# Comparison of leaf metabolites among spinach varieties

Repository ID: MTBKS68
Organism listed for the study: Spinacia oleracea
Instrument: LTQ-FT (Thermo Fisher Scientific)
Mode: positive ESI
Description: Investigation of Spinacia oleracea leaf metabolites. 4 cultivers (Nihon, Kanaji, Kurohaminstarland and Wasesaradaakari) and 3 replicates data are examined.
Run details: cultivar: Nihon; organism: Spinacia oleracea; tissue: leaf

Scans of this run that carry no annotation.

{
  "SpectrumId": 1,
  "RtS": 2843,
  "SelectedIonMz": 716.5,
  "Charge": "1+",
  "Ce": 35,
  "mzs": [575.4],
  "intensities": [1000]
}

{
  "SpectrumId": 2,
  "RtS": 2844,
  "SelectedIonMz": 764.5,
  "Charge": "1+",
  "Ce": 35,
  "mzs": [361.5, 493.3, 504.3, 567.2, 575.2, 584.9, 585.5, 609.4, 623.4, 626.3, 723.3, 728.7, 729.3, 746.4],
  "intensities": [80, 103, 53, 222, 57, 141, 1000, 67, 79, 48, 64, 87, 163, 95]
}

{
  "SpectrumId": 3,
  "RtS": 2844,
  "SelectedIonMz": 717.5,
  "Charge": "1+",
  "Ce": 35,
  "mzs": [575.8, 576.5],
  "intensities": [392, 1000]
}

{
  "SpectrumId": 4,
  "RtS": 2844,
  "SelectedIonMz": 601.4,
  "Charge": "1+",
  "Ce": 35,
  "mzs": [203.2, 221.3, 287.3, 300.7, 313.3, 375.4, 377.0, 393.4, 425.4, 491.3, 509.4, 527.3, 565.4, 583.4],
  "intensities": [72, 374, 80, 112, 77, 123, 58, 57, 99, 161, 392, 77, 113, 1000]
}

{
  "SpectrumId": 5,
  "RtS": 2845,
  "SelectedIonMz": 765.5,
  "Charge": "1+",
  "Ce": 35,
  "mzs": [336.2, 476.3, 512.6, 540.3, 553.4, 559.4, 568.3, 585.8, 586.5, 680.7, 719.2, 722.5, 729.9, 746.8],
  "intensities": [93, 167, 100, 93, 272, 135, 415, 897, 1000, 104, 649, 100, 211, 173]
}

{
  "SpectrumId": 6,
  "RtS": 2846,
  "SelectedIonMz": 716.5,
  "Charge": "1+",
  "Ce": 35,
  "mzs": [575.4],
  "intensities": [1000]
}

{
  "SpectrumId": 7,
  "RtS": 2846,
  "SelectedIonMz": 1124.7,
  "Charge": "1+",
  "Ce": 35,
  "mzs": [864.4, 899.4, 949.5, 994.6, 995.6, 1038.7, 1062.6, 1066.5, 1067.7, 1096.6, 1106.6],
  "intensities": [14, 16, 14, 11, 61, 40, 13, 1000, 12, 33, 254]
}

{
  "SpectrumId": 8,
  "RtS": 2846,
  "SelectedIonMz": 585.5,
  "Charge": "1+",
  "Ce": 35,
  "mzs": [307.3, 309.5, 335.4, 337.2, 395.4, 461.4, 475.4, 487.3, 493.4, 501.4, 511.4, 515.4, 529.4, 567.5],
  "intensities": [54, 63, 52, 59, 54, 86, 230, 77, 542, 79, 179, 66, 52, 1000]
}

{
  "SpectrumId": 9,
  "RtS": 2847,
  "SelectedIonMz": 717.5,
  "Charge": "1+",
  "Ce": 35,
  "mzs": [575.5, 576.5],
  "intensities": [166, 1000]
}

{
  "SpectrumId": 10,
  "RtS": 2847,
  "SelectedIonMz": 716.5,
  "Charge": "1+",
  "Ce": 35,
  "mzs": [575.4],
  "intensities": [1000]
}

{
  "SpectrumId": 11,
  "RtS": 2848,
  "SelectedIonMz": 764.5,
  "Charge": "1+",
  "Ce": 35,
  "mzs": [243.5, 307.2, 335.1, 395.4, 493.6, 566.8, 567.6, 585.4, 623.7, 636.5, 664.8, 729.0, 746.2, 746.8],
  "intensities": [33, 94, 75, 43, 37, 67, 220, 1000, 34, 31, 37, 123, 72, 34]
}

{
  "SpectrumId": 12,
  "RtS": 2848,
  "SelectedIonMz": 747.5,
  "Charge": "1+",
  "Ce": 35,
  "mzs": [385.4, 387.3, 497.1, 499.2, 555.5, 567.5, 585.5, 594.5, 599.1, 610.4, 642.1, 693.5, 711.1, 729.3],
  "intensities": [62, 59, 75, 70, 112, 63, 1000, 88, 92, 58, 55, 120, 69, 430]
}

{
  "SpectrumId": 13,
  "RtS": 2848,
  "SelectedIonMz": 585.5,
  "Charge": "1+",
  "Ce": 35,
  "mzs": [309.3, 335.3, 337.3, 447.4, 457.3, 461.3, 473.3, 475.4, 487.3, 493.4, 511.4, 515.4, 529.3, 567.4],
  "intensities": [62, 88, 53, 70, 61, 75, 51, 224, 55, 646, 219, 74, 117, 1000]
}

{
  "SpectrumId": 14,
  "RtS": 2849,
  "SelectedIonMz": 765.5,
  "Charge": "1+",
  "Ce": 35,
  "mzs": [457.8, 494.1, 540.5, 553.7, 567.3, 568.1, 585.4, 586.6, 627.4, 655.0, 680.4, 719.2, 730.2, 746.7],
  "intensities": [97, 191, 129, 321, 186, 99, 648, 1000, 78, 181, 87, 282, 117, 69]
}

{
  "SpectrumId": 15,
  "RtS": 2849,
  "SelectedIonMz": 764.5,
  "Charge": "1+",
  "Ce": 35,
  "mzs": [305.2, 307.3, 309.3, 335.2, 395.7, 477.5, 497.4, 567.5, 574.4, 585.4, 675.6, 693.4, 729.2, 746.9],
  "intensities": [26, 45, 23, 62, 25, 22, 25, 159, 27, 1000, 22, 22, 181, 25]
}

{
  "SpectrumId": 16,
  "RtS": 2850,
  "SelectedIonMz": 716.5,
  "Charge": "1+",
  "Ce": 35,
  "mzs": [575.4],
  "intensities": [1000]
}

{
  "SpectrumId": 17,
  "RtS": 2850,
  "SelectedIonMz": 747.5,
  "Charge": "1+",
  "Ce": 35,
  "mzs": [371.5, 379.5, 437.4, 451.4, 461.1, 497.3, 585.4, 611.7, 627.3, 651.5, 684.6, 693.3, 711.3, 729.3],
  "intensities": [97, 102, 90, 95, 130, 132, 1000, 94, 111, 116, 146, 211, 146, 629]
}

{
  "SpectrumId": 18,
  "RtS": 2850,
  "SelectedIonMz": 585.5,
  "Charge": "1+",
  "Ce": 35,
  "mzs": [309.3, 395.3, 457.5, 461.4, 475.3, 487.4, 489.4, 493.4, 501.4, 511.4, 515.4, 529.4, 549.5, 567.4],
  "intensities": [74, 76, 67, 65, 266, 83, 61, 623, 74, 185, 65, 94, 58, 1000]
}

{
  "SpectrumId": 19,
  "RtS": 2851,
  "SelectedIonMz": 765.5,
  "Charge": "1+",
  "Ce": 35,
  "mzs": [297.3, 335.3, 353.1, 516.5, 558.6, 568.3, 585.4, 586.5, 637.4, 655.3, 719.2, 730.4, 746.4, 748.2],
  "intensities": [37, 79, 46, 41, 47, 340, 845, 1000, 80, 82, 460, 180, 45, 79]
}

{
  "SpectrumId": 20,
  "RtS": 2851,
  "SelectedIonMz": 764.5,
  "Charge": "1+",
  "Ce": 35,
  "mzs": [307.4, 309.3, 335.3, 486.7, 501.2, 511.6, 529.5, 567.2, 585.4, 622.6, 623.4, 711.4, 729.3, 746.3],
  "intensities": [44, 35, 54, 34, 36, 41, 39, 170, 1000, 30, 29, 50, 145, 60]
}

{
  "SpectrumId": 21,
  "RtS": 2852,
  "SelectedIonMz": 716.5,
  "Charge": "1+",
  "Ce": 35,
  "mzs": [575.4],
  "intensities": [1000]
}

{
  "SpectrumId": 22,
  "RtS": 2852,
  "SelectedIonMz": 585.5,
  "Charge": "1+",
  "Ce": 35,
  "mzs": [313.3, 335.4, 411.4, 433.3, 461.3, 475.4, 487.3, 493.4, 501.4, 511.5, 515.4, 529.3, 549.4, 567.4],
  "intensities": [50, 71, 48, 71, 81, 301, 111, 523, 96, 242, 71, 110, 73, 1000]
}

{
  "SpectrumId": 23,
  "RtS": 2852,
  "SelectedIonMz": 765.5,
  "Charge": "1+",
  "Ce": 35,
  "mzs": [335.4, 501.2, 540.2, 553.3, 554.1, 567.5, 568.5, 585.3, 586.5, 651.1, 719.3, 729.3, 730.2, 747.8],
  "intensities": [39, 50, 38, 110, 45, 166, 104, 1000, 698, 39, 198, 71, 56, 62]
}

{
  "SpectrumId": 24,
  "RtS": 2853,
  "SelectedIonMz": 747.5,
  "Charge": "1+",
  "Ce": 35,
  "mzs": [335.3, 393.2, 415.4, 461.2, 537.2, 551.4, 585.4, 597.8, 606.4, 625.5, 665.5, 669.1, 711.6, 729.2],
  "intensities": [55, 56, 44, 79, 68, 58, 1000, 83, 85, 60, 55, 72, 137, 551]
}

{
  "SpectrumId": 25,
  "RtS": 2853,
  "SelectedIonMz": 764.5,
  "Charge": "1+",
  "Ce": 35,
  "mzs": [307.2, 335.3, 361.5, 387.4, 419.5, 489.5, 493.3, 501.5, 567.5, 585.4, 693.3, 729.3, 732.1, 746.6],
  "intensities": [38, 93, 21, 28, 25, 26, 29, 34, 101, 1000, 21, 64, 21, 29]
}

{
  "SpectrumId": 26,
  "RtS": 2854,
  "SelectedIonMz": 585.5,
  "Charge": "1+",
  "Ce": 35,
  "mzs": [231.4, 307.3, 309.2, 355.4, 369.3, 461.4, 473.4, 475.4, 493.4, 501.4, 511.3, 515.4, 549.5, 567.4],
  "intensities": [53, 61, 75, 53, 60, 87, 52, 204, 388, 86, 221, 89, 87, 1000]
}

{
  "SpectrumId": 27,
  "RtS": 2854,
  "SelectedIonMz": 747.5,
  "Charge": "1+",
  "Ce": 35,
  "mzs": [369.5, 391.7, 411.5, 537.5, 583.5, 585.5, 601.5, 651.2, 669.3, 675.5, 693.4, 711.3, 729.2, 730.6],
  "intensities": [98, 91, 79, 86, 88, 1000, 90, 174, 196, 271, 195, 143, 622, 148]
}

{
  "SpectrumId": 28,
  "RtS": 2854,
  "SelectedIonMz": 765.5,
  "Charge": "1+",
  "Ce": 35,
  "mzs": [335.3, 475.3, 493.3, 494.4, 513.3, 515.6, 567.3, 568.3, 585.3, 586.5, 719.2, 730.4, 746.6, 747.3],
  "intensities": [66, 46, 52, 64, 33, 37, 126, 73, 1000, 499, 102, 48, 45, 53]
}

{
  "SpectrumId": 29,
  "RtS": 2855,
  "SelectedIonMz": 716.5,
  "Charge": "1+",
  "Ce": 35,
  "mzs": [575.4],
  "intensities": [1000]
}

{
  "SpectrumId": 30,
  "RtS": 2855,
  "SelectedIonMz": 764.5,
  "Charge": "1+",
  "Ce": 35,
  "mzs": [307.3, 335.3, 402.9, 475.2, 493.5, 498.1, 501.4, 511.5, 567.5, 585.4, 710.7, 711.5, 729.2, 746.8],
  "intensities": [32, 45, 18, 26, 41, 15, 15, 17, 155, 1000, 16, 16, 93, 19]
}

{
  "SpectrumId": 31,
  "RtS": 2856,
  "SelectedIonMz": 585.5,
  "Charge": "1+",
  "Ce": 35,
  "mzs": [309.3, 337.3, 395.3, 419.2, 473.5, 475.3, 487.3, 493.5, 501.3, 511.3, 515.4, 529.3, 549.5, 567.5],
  "intensities": [72, 66, 78, 65, 68, 252, 66, 644, 124, 245, 87, 88, 83, 1000]
}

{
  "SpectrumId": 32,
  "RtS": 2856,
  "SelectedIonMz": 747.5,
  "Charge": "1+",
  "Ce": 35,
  "mzs": [323.2, 469.5, 479.3, 502.0, 519.4, 585.5, 597.4, 609.4, 669.4, 675.5, 693.3, 711.5, 720.2, 729.2],
  "intensities": [51, 61, 62, 40, 46, 1000, 69, 79, 74, 62, 168, 246, 41, 281]
}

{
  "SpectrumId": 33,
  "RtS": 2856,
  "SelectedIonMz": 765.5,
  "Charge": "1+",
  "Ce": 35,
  "mzs": [307.3, 335.4, 337.2, 493.6, 501.3, 504.4, 515.4, 567.3, 568.4, 585.3, 586.6, 654.6, 719.2, 730.3],
  "intensities": [49, 59, 33, 35, 43, 36, 43, 177, 36, 1000, 429, 36, 110, 23]
}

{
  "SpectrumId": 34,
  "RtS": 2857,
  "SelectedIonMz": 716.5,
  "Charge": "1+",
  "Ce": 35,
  "mzs": [575.4],
  "intensities": [1000]
}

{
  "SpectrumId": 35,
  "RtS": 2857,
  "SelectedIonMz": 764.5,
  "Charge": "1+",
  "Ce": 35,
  "mzs": [307.3, 309.1, 324.9, 335.3, 337.1, 461.2, 493.4, 511.3, 529.3, 567.5, 584.9, 585.5, 728.5, 729.3],
  "intensities": [21, 19, 18, 60, 45, 18, 64, 26, 19, 124, 29, 1000, 30, 79]
}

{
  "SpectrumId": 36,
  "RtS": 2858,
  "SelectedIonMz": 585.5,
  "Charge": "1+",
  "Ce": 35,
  "mzs": [335.3, 341.2, 461.4, 473.4, 475.4, 487.3, 489.4, 493.4, 501.4, 511.4, 515.4, 529.3, 549.4, 567.4],
  "intensities": [60, 52, 97, 53, 234, 78, 69, 549, 57, 193, 91, 94, 71, 1000]
}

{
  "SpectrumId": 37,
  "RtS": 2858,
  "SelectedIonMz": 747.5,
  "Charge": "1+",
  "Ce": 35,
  "mzs": [405.1, 451.2, 515.5, 583.4, 585.5, 606.7, 609.1, 627.4, 657.3, 669.5, 693.0, 693.8, 711.3, 729.3],
  "intensities": [45, 44, 56, 131, 1000, 45, 96, 45, 45, 63, 151, 73, 251, 477]
}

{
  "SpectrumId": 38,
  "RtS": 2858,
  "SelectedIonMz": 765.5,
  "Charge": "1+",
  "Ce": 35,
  "mzs": [335.2, 443.3, 476.3, 493.3, 515.3, 567.4, 568.4, 585.4, 586.4, 719.1, 729.3, 730.3, 746.4, 747.3],
  "intensities": [65, 36, 28, 29, 27, 117, 34, 1000, 407, 33, 27, 65, 28, 32]
}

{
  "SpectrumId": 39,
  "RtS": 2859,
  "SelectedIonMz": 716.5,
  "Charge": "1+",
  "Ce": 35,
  "mzs": [575.4],
  "intensities": [1000]
}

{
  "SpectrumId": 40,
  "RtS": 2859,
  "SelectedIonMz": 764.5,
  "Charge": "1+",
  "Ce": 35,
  "mzs": [281.3, 309.3, 335.2, 405.3, 461.3, 475.3, 489.4, 493.4, 515.5, 567.4, 585.4, 711.4, 729.2, 746.9],
  "intensities": [23, 57, 87, 22, 24, 32, 22, 42, 41, 147, 1000, 26, 137, 29]
}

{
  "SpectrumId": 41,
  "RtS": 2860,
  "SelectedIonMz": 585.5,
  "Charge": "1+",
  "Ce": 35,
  "mzs": [335.2, 341.3, 395.4, 461.2, 473.4, 475.4, 487.4, 489.4, 493.4, 501.3, 511.3, 515.3, 529.4, 567.4],
  "intensities": [51, 49, 63, 82, 51, 228, 89, 78, 491, 93, 216, 84, 107, 1000]
}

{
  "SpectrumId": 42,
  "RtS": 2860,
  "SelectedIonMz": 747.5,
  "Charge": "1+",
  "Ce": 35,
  "mzs": [387.4, 445.1, 447.9, 469.1, 479.2, 493.6, 525.3, 529.5, 583.5, 585.5, 669.3, 693.4, 711.4, 729.3],
  "intensities": [58, 48, 49, 58, 51, 51, 50, 58, 91, 1000, 60, 223, 125, 683]
}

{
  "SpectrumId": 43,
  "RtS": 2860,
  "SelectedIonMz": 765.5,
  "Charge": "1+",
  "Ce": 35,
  "mzs": [305.3, 307.2, 335.2, 337.3, 475.5, 511.6, 553.4, 567.5, 568.6, 585.3, 586.4, 711.1, 719.0, 729.3],
  "intensities": [45, 42, 83, 49, 42, 54, 75, 112, 46, 1000, 259, 41, 66, 94]
}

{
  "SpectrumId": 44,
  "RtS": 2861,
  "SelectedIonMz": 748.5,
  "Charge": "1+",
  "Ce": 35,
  "mzs": [317.4, 373.4, 548.1, 579.9, 585.3, 586.4, 636.4, 656.4, 668.5, 670.5, 702.8, 712.5, 730.0, 730.8],
  "intensities": [75, 78, 193, 129, 246, 1000, 104, 96, 113, 137, 83, 271, 394, 115]
}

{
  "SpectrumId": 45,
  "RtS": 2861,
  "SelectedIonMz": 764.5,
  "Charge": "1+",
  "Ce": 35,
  "mzs": [307.4, 333.4, 335.3, 337.3, 461.4, 475.5, 493.3, 549.4, 567.5, 585.4, 711.4, 728.7, 729.5, 747.6],
  "intensities": [48, 31, 58, 17, 19, 28, 41, 20, 157, 1000, 16, 39, 68, 16]
}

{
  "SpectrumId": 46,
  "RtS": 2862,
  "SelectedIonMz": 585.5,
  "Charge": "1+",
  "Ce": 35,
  "mzs": [307.3, 335.3, 337.4, 461.4, 473.5, 475.4, 487.3, 493.5, 503.3, 511.5, 515.4, 529.4, 549.5, 567.5],
  "intensities": [74, 81, 77, 104, 66, 231, 111, 504, 67, 194, 84, 92, 77, 1000]
}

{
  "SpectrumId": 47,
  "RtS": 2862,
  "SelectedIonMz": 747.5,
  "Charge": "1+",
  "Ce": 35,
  "mzs": [327.5, 341.3, 369.5, 479.6, 583.5, 585.4, 627.6, 637.3, 651.1, 669.3, 675.5, 693.3, 711.5, 729.2],
  "intensities": [43, 33, 35, 44, 50, 1000, 49, 43, 53, 51, 63, 132, 120, 296]
}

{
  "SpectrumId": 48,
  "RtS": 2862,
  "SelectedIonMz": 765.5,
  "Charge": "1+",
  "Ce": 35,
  "mzs": [307.2, 335.2, 493.3, 503.5, 511.1, 553.3, 567.4, 568.3, 585.4, 586.5, 719.3, 729.4, 730.3, 746.9],
  "intensities": [44, 54, 37, 32, 30, 48, 132, 35, 1000, 219, 68, 36, 32, 28]
}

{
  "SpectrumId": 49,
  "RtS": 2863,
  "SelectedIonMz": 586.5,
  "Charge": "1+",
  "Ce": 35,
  "mzs": [462.4, 475.5, 476.4, 493.5, 494.4, 501.2, 502.4, 511.4, 512.4, 516.4, 530.5, 550.5, 567.6, 568.4],
  "intensities": [85, 103, 193, 293, 646, 73, 97, 96, 184, 69, 80, 109, 469, 1000]
}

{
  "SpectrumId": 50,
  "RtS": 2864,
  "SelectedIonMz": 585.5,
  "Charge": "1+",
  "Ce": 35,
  "mzs": [241.2, 335.3, 337.4, 341.4, 447.3, 461.4, 475.4, 487.4, 493.5, 501.3, 511.5, 529.4, 549.4, 567.4],
  "intensities": [57, 65, 75, 56, 58, 75, 259, 90, 511, 70, 266, 64, 85, 1000]
}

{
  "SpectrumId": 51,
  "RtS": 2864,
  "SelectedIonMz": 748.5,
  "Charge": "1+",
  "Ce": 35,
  "mzs": [462.3, 479.3, 585.8, 586.6, 600.4, 607.4, 628.6, 634.5, 652.2, 676.3, 694.4, 712.3, 717.2, 730.4],
  "intensities": [83, 72, 729, 1000, 61, 121, 144, 98, 128, 117, 257, 251, 121, 947]
}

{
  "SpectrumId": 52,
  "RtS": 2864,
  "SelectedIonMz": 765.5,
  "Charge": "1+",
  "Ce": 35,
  "mzs": [335.3, 337.5, 475.7, 493.6, 501.1, 502.6, 539.4, 567.4, 568.4, 585.4, 586.5, 728.9, 730.0, 747.5],
  "intensities": [53, 39, 50, 46, 55, 47, 49, 108, 73, 1000, 520, 87, 87, 39]
}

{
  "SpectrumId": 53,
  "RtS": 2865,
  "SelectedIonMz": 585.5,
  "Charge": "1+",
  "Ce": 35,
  "mzs": [307.3, 335.3, 337.3, 395.3, 461.4, 475.4, 487.3, 493.3, 501.5, 511.4, 515.4, 529.4, 549.4, 567.4],
  "intensities": [65, 73, 64, 65, 82, 214, 78, 599, 104, 231, 70, 63, 82, 1000]
}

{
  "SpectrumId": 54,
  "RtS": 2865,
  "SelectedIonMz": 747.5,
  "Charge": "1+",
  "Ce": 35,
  "mzs": [317.4, 461.5, 479.5, 567.4, 583.4, 585.4, 627.4, 651.4, 655.5, 669.3, 675.4, 693.5, 711.5, 729.4],
  "intensities": [51, 61, 67, 52, 118, 1000, 97, 60, 51, 97, 61, 266, 204, 602]
}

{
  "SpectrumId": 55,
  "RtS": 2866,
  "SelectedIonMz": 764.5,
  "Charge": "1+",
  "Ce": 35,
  "mzs": [307.2, 335.1, 337.6, 473.3, 475.3, 489.3, 493.6, 567.5, 585.4, 622.7, 728.6, 729.3, 745.7, 746.7],
  "intensities": [32, 43, 23, 19, 28, 28, 43, 146, 1000, 22, 20, 86, 24, 34]
}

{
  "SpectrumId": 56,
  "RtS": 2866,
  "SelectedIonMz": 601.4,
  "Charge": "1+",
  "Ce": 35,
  "mzs": [207.2, 209.3, 221.2, 286.3, 300.3, 301.3, 367.3, 375.3, 393.2, 425.4, 491.4, 509.3, 565.4, 583.4],
  "intensities": [58, 50, 278, 48, 57, 44, 44, 58, 139, 56, 307, 512, 128, 1000]
}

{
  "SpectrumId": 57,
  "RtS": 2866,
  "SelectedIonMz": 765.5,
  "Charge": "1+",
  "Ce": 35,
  "mzs": [282.3, 306.4, 307.3, 333.3, 335.3, 476.4, 502.4, 554.1, 568.0, 585.4, 586.5, 729.1, 730.3, 747.5],
  "intensities": [66, 63, 70, 71, 74, 76, 178, 93, 195, 1000, 791, 151, 205, 97]
}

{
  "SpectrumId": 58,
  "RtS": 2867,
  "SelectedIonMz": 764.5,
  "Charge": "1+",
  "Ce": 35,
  "mzs": [307.3, 309.3, 333.4, 335.2, 337.2, 475.4, 493.5, 511.3, 567.4, 585.4, 711.4, 728.8, 729.4, 747.2],
  "intensities": [33, 19, 32, 57, 27, 27, 32, 28, 194, 1000, 20, 19, 48, 19]
}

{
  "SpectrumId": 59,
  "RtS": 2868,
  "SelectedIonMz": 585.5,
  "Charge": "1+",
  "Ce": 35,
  "mzs": [213.3, 337.2, 461.4, 473.3, 475.4, 487.4, 493.5, 501.3, 511.5, 515.5, 529.4, 549.5, 567.0, 567.6],
  "intensities": [62, 66, 67, 69, 245, 79, 517, 76, 260, 63, 97, 91, 73, 1000]
}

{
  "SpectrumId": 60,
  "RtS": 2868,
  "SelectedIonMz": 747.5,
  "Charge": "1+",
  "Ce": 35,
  "mzs": [377.4, 461.3, 543.4, 557.3, 583.2, 585.4, 609.5, 627.4, 651.4, 669.2, 675.4, 693.4, 711.5, 729.3],
  "intensities": [30, 33, 30, 28, 33, 1000, 51, 42, 41, 69, 30, 136, 207, 459]
}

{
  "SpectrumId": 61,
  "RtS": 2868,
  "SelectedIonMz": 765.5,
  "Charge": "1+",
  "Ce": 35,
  "mzs": [335.1, 401.1, 490.4, 494.4, 501.2, 502.5, 553.4, 567.5, 568.4, 585.4, 586.5, 691.7, 747.5, 748.4],
  "intensities": [90, 45, 53, 49, 62, 46, 89, 262, 48, 1000, 792, 50, 61, 97]
}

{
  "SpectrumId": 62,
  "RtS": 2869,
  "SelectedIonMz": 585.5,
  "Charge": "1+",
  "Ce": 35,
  "mzs": [213.3, 337.4, 447.3, 461.3, 475.5, 487.4, 489.3, 493.4, 501.4, 511.4, 515.4, 529.3, 549.5, 567.5],
  "intensities": [57, 60, 60, 94, 199, 94, 60, 560, 81, 243, 65, 98, 69, 1000]
}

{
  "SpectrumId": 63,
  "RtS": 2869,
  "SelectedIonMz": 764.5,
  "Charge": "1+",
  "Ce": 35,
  "mzs": [307.3, 335.4, 461.3, 475.5, 477.3, 489.5, 493.3, 511.4, 515.5, 567.4, 585.4, 711.4, 728.6, 729.3],
  "intensities": [53, 81, 23, 23, 17, 17, 37, 25, 29, 230, 1000, 29, 21, 96]
}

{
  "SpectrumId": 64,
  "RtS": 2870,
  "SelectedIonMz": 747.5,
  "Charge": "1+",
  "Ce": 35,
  "mzs": [335.4, 461.3, 493.5, 565.5, 567.6, 573.6, 585.5, 611.5, 635.4, 669.5, 675.4, 693.4, 711.4, 729.3],
  "intensities": [54, 55, 37, 27, 66, 31, 1000, 31, 32, 86, 63, 134, 197, 442]
}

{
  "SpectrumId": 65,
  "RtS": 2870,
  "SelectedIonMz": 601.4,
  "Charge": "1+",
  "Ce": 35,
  "mzs": [191.3, 203.3, 207.3, 221.3, 247.3, 300.4, 301.3, 375.4, 393.3, 421.4, 491.3, 509.3, 565.3, 583.3],
  "intensities": [56, 67, 60, 242, 54, 65, 78, 62, 126, 61, 244, 401, 139, 1000]
}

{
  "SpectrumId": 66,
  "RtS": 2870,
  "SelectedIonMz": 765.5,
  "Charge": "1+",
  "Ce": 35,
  "mzs": [295.1, 419.2, 457.9, 473.3, 501.3, 550.8, 567.3, 568.4, 584.6, 585.4, 586.5, 653.6, 730.0, 730.6],
  "intensities": [43, 43, 37, 41, 41, 57, 153, 165, 85, 635, 1000, 41, 86, 63]
}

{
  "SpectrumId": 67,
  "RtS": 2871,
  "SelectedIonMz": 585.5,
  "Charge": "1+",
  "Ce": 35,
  "mzs": [309.4, 335.3, 395.4, 461.3, 473.3, 475.5, 487.4, 489.4, 493.3, 501.5, 511.5, 515.3, 529.5, 567.4],
  "intensities": [73, 61, 52, 117, 76, 236, 67, 53, 543, 74, 232, 98, 82, 1000]
}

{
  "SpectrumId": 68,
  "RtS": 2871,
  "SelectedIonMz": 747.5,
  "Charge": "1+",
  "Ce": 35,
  "mzs": [335.2, 385.5, 391.4, 405.1, 433.1, 567.6, 585.5, 627.6, 651.4, 669.2, 675.4, 693.3, 711.4, 729.3],
  "intensities": [27, 27, 32, 50, 39, 38, 1000, 45, 41, 47, 77, 151, 232, 272]
}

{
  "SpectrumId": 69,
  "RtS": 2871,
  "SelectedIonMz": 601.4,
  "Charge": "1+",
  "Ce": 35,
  "mzs": [207.3, 209.2, 221.2, 286.3, 287.3, 301.3, 375.2, 385.2, 393.2, 435.4, 491.3, 509.3, 565.3, 583.3],
  "intensities": [49, 55, 251, 56, 67, 79, 82, 47, 119, 46, 275, 476, 133, 1000]
}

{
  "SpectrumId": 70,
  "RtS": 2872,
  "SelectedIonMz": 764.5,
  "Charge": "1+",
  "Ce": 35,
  "mzs": [241.2, 307.0, 333.5, 335.2, 475.3, 487.4, 493.4, 503.6, 567.5, 585.4, 693.5, 711.4, 729.4, 747.0],
  "intensities": [16, 23, 14, 50, 39, 16, 37, 15, 166, 1000, 18, 22, 109, 27]
}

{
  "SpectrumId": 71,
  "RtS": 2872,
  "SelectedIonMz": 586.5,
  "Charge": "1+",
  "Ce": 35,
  "mzs": [462.2, 475.4, 476.4, 487.4, 488.4, 493.5, 494.5, 502.3, 511.4, 512.5, 516.3, 550.5, 567.5, 568.5],
  "intensities": [67, 141, 264, 68, 56, 311, 501, 74, 101, 271, 67, 91, 414, 1000]
}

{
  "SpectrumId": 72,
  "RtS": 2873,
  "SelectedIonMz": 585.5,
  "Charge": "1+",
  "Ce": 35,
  "mzs": [215.1, 309.2, 335.2, 337.3, 395.4, 461.3, 473.4, 475.4, 487.3, 493.4, 501.4, 511.4, 515.4, 567.4],
  "intensities": [64, 87, 65, 81, 68, 118, 67, 232, 69, 428, 91, 245, 102, 1000]
}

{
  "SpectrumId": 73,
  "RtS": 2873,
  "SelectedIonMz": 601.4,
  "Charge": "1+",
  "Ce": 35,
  "mzs": [209.2, 221.2, 300.2, 301.3, 367.3, 375.4, 393.3, 435.4, 491.3, 509.3, 527.4, 565.4, 582.8, 583.5],
  "intensities": [49, 287, 53, 67, 58, 57, 99, 57, 230, 395, 44, 178, 64, 1000]
}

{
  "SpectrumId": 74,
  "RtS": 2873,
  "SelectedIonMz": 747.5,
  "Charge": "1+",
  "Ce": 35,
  "mzs": [307.3, 479.4, 567.4, 583.5, 584.9, 585.5, 607.7, 627.3, 669.4, 675.4, 693.4, 711.3, 728.6, 729.3],
  "intensities": [39, 31, 60, 39, 49, 1000, 45, 34, 89, 54, 156, 202, 55, 352]
}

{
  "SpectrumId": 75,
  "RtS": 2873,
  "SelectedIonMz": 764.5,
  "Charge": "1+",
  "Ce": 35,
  "mzs": [307.2, 335.2, 337.3, 473.4, 493.3, 501.4, 511.6, 515.5, 567.4, 585.3, 728.8, 729.4, 746.5, 747.2],
  "intensities": [37, 42, 15, 22, 34, 15, 18, 20, 187, 1000, 47, 57, 18, 18]
}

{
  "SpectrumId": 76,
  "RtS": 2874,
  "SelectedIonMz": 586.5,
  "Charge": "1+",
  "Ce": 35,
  "mzs": [462.4, 475.4, 476.4, 490.3, 493.4, 494.4, 502.3, 511.4, 512.4, 516.4, 530.4, 550.5, 567.4, 568.5],
  "intensities": [77, 168, 198, 72, 354, 500, 81, 162, 175, 94, 72, 80, 589, 1000]
}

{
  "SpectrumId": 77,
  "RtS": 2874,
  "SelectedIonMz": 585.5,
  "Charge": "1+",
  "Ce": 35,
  "mzs": [337.2, 395.5, 461.4, 473.4, 475.4, 487.4, 489.3, 493.4, 501.3, 511.4, 515.5, 529.3, 549.4, 567.4],
  "intensities": [54, 79, 69, 70, 224, 73, 58, 514, 75, 184, 69, 75, 68, 1000]
}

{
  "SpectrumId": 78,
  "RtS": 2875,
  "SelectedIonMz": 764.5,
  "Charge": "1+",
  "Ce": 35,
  "mzs": [307.2, 333.4, 335.2, 337.5, 429.2, 461.4, 475.5, 493.4, 515.4, 529.4, 567.5, 585.4, 729.2, 746.9],
  "intensities": [41, 21, 54, 22, 17, 20, 23, 43, 16, 21, 163, 1000, 109, 16]
}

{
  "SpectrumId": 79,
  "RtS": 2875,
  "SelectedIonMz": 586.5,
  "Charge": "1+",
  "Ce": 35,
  "mzs": [309.4, 462.5, 475.3, 476.4, 487.5, 488.4, 493.4, 494.4, 511.4, 512.4, 530.3, 550.5, 567.5, 568.5],
  "intensities": [70, 78, 120, 160, 69, 86, 238, 433, 111, 186, 72, 94, 461, 1000]
}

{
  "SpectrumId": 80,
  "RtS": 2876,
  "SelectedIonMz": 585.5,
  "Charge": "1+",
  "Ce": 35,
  "mzs": [309.3, 337.3, 381.3, 461.4, 473.3, 475.4, 487.5, 493.5, 501.4, 511.5, 515.4, 529.4, 549.4, 567.4],
  "intensities": [60, 58, 61, 74, 59, 233, 92, 510, 67, 239, 60, 123, 65, 1000]
}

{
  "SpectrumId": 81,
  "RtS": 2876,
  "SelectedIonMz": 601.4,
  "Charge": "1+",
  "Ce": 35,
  "mzs": [181.3, 203.2, 207.2, 221.3, 286.3, 287.3, 301.3, 375.2, 385.5, 393.3, 491.3, 509.3, 565.4, 583.4],
  "intensities": [48, 42, 47, 204, 45, 49, 58, 44, 43, 157, 255, 492, 125, 1000]
}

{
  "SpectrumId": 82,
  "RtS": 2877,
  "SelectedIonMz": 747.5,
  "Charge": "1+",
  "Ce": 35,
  "mzs": [387.2, 493.5, 567.4, 583.4, 585.4, 597.4, 609.4, 627.4, 651.4, 669.3, 675.4, 693.4, 711.3, 729.3],
  "intensities": [32, 44, 70, 96, 1000, 38, 77, 73, 63, 58, 53, 187, 208, 384]
}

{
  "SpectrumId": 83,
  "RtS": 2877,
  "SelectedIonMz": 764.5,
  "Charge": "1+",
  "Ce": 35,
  "mzs": [307.3, 309.0, 335.3, 337.5, 475.4, 483.4, 493.4, 511.6, 515.3, 529.3, 567.4, 585.4, 729.2, 746.9],
  "intensities": [39, 12, 44, 18, 17, 12, 37, 19, 19, 17, 133, 1000, 96, 13]
}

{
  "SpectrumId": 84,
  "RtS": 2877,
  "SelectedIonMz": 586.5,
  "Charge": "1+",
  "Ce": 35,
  "mzs": [382.3, 462.3, 476.3, 488.4, 490.3, 493.2, 494.4, 502.4, 511.3, 512.3, 516.5, 550.4, 567.7, 568.5],
  "intensities": [64, 75, 205, 68, 67, 172, 488, 112, 63, 232, 90, 105, 282, 1000]
}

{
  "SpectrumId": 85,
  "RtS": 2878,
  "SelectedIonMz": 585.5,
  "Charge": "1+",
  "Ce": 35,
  "mzs": [309.4, 335.3, 337.4, 395.4, 461.3, 473.5, 475.3, 483.3, 487.4, 493.4, 501.4, 511.4, 515.4, 567.4],
  "intensities": [67, 69, 70, 69, 107, 64, 160, 58, 78, 508, 104, 266, 64, 1000]
}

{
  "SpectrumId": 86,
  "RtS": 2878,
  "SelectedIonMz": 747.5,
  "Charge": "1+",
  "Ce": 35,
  "mzs": [335.5, 405.1, 479.3, 567.5, 583.4, 585.4, 609.6, 627.3, 651.5, 669.3, 675.3, 693.4, 711.5, 729.2],
  "intensities": [36, 28, 33, 52, 51, 1000, 28, 32, 65, 58, 93, 161, 174, 362]
}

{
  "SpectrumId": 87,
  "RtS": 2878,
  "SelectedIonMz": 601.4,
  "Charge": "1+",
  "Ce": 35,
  "mzs": [181.2, 203.3, 209.3, 221.2, 300.4, 301.3, 367.2, 375.2, 393.3, 491.4, 509.4, 527.4, 565.3, 583.3],
  "intensities": [51, 53, 56, 280, 62, 58, 84, 65, 119, 271, 429, 51, 168, 1000]
}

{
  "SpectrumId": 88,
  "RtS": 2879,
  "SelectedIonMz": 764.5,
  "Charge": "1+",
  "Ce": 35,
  "mzs": [307.4, 309.4, 333.2, 335.3, 337.2, 475.4, 493.5, 497.5, 501.4, 529.4, 567.5, 585.4, 711.5, 729.3],
  "intensities": [34, 29, 14, 43, 26, 46, 49, 13, 13, 16, 132, 1000, 17, 92]
}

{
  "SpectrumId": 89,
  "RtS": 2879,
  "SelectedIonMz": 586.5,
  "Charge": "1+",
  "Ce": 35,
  "mzs": [336.3, 382.4, 448.2, 462.3, 475.3, 476.4, 488.4, 493.4, 494.5, 511.7, 512.4, 530.5, 550.5, 568.2],
  "intensities": [43, 44, 46, 58, 78, 188, 61, 87, 387, 49, 154, 58, 55, 1000]
}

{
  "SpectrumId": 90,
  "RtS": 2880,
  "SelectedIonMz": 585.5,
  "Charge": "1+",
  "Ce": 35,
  "mzs": [309.4, 337.3, 461.4, 473.3, 475.3, 487.2, 489.3, 493.4, 501.2, 511.4, 515.5, 529.4, 549.4, 567.5],
  "intensities": [69, 74, 94, 68, 246, 67, 83, 558, 95, 236, 100, 82, 68, 1000]
}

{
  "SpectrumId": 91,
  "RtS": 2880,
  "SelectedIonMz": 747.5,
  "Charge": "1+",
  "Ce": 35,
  "mzs": [307.1, 337.4, 405.3, 567.3, 583.4, 585.4, 609.9, 627.5, 651.4, 669.3, 675.4, 693.3, 711.4, 729.3],
  "intensities": [57, 30, 32, 40, 67, 1000, 54, 39, 37, 81, 55, 166, 158, 413]
}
